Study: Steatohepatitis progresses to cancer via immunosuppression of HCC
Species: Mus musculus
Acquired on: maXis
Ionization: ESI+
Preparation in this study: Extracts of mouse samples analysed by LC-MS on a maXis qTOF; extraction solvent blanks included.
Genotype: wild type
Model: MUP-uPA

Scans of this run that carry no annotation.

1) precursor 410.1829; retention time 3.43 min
strong (>30%): 410.1832
medium (5-30%): 408.2450 392.1792 392.1518 374.1668 328.1165 311.2183 311.0834 310.1147 301.1378 300.1229 282.1083 281.1731 264.0980 262.1597 257.0779 254.1140 254.0661 236.1086 235.0832 227.1816 227.1329 221.0543 203.1038 195.0789 192.0258 185.1124 161.0969 153.0885 147.0837 137.0961 121.1052 120.0774 120.0112 107.0875 99.0432

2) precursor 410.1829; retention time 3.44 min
strong (>30%): 410.1829
medium (5-30%): 393.1935 391.2324 375.1672 374.1652 373.2038 364.1554 328.1185 300.1201 293.2167 282.1142 275.1952 262.1562 254.1198 229.0916 197.1242 184.0573 162.0212 159.0977 145.0589 140.9983 120.0793 120.0116
weak (<5%): 392.1812 376.1606 349.6740 346.1342 329.2294 266.2240 256.1258 236.0980 220.1165 208.1159 196.1398 165.1248 121.1015

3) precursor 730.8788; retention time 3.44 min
strong (>30%): 730.8726 698.3517 385.2218 120.0814
medium (5-30%): 729.3781 729.2719 728.4608 727.3672 665.3323 630.3053 629.8165 574.2788 573.2906 455.1778 449.7322 398.2757 376.1923 362.1722 356.2173 335.6794 318.1770 318.1580 299.1728 256.1442 243.1332 225.1161 217.1202 216.0931 215.1398 215.1118 214.1190 201.1255 181.0928 132.1008 116.0742 86.0961

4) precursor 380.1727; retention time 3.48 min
strong (>30%): 380.1730 120.0106
medium (5-30%): 362.1606 298.1091 252.1032 243.1559
weak (<5%): 378.1612 364.1578 363.1632 345.1251 317.1311 316.1558 299.1165 288.1273 280.1002 275.1313 270.1147 253.1044 243.1044 242.1191 225.1464 177.0893 167.1057 163.0036 162.0212 159.0809 151.1108 149.0921 137.0952 133.1007 131.0847 122.0072 121.1006 121.0147 119.0850 88.0399

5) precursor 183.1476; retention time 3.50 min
strong (>30%): 183.1447 156.1374
medium (5-30%): 169.9895 159.9706 157.1337 146.9715 143.9563 141.9563 131.9737 130.0866 122.9102 115.9770 114.9645 113.9655 102.9948 97.9675

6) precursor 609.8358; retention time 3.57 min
strong (>30%): 609.8338 185.1642
medium (5-30%): 608.3068 607.3195 606.3095 601.3196 581.7736 565.8105 532.2600 514.2629 504.2697 476.2142 446.2309 401.0186 383.1347 375.2265 368.2398 357.1503 327.2077 321.1771 270.1199 266.1509 256.0995 253.1195 247.1163 243.1317 228.1308 217.1224 214.1630 213.1610 213.1273 199.1052 187.1073 120.0795 87.1002 86.0973

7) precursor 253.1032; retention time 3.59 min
strong (>30%): 253.1046
medium (5-30%): 247.1361 242.7777 235.9507 209.1159 199.0570 192.1138 184.9047 174.0974 168.9773 137.0499 131.0040 120.0811 112.0289 111.1038 110.0681 105.0670 104.9999 98.9779
weak (<5%): 191.0176 179.0715

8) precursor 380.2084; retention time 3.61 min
strong (>30%): 380.2045 362.2000 239.1634 193.1227 122.0256
medium (5-30%): 371.1599 370.2278 361.1694 345.1836 339.2137 333.1458 326.2011 325.2039 291.0339 286.1877 272.1703 271.1422 242.1823 241.1859 240.1652 221.1536 211.1121 202.0899 195.8815 175.1128 165.1273 164.1169 159.1128 141.0713 139.1128 134.0940 125.0988 113.0956 111.0822 86.0952 81.0349

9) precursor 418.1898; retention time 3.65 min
strong (>30%): 237.1477 235.1308
medium (5-30%): 416.2903 416.2567 414.8371 407.1942 400.1891 399.1976 397.2115 395.1108 360.7091 359.1981 356.8311 344.1605 313.1352 284.0743 281.0942 268.1167 267.0969 262.1109 262.0844 257.1425 238.1504 213.1226 193.1588 192.1730 181.1040 179.0397 177.1312 168.0912 155.0680 139.1097 126.1245 121.0968 116.0729 113.0921

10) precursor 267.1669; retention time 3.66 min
strong (>30%): 267.1670 219.0674 198.1528 144.0970 122.0251 97.0985 85.0301 84.0897
medium (5-30%): 249.1717 245.0629 244.1240 239.1757 234.0496 232.0727 230.1365 221.1249 221.0550 210.8782 208.0808 205.9890 199.1516 194.0011 155.0347 145.1056 131.9828 123.0272 113.0577 95.0882 83.0897 81.0697

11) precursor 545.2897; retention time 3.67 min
strong (>30%): 545.2946
medium (5-30%): 542.6383 542.2950 542.2582 541.9525 541.2621 538.2234 526.5319 507.4929 501.5089 498.9955 498.4952 476.2433 465.3056 453.1057 446.2290 429.7281 429.6797 417.1835 351.1995 332.6799 299.1751 285.1364 265.1111 213.1177 211.1456 201.1210 193.1231 188.0652 187.1153 182.0872 174.1371 162.0240 136.0711 120.0779 86.0977

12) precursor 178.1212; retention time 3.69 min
strong (>30%): 178.1244
medium (5-30%): 167.0210 149.0095 142.0183 139.0558 134.9557 130.9986 121.0994 121.0324 104.0526 98.9763 76.9287
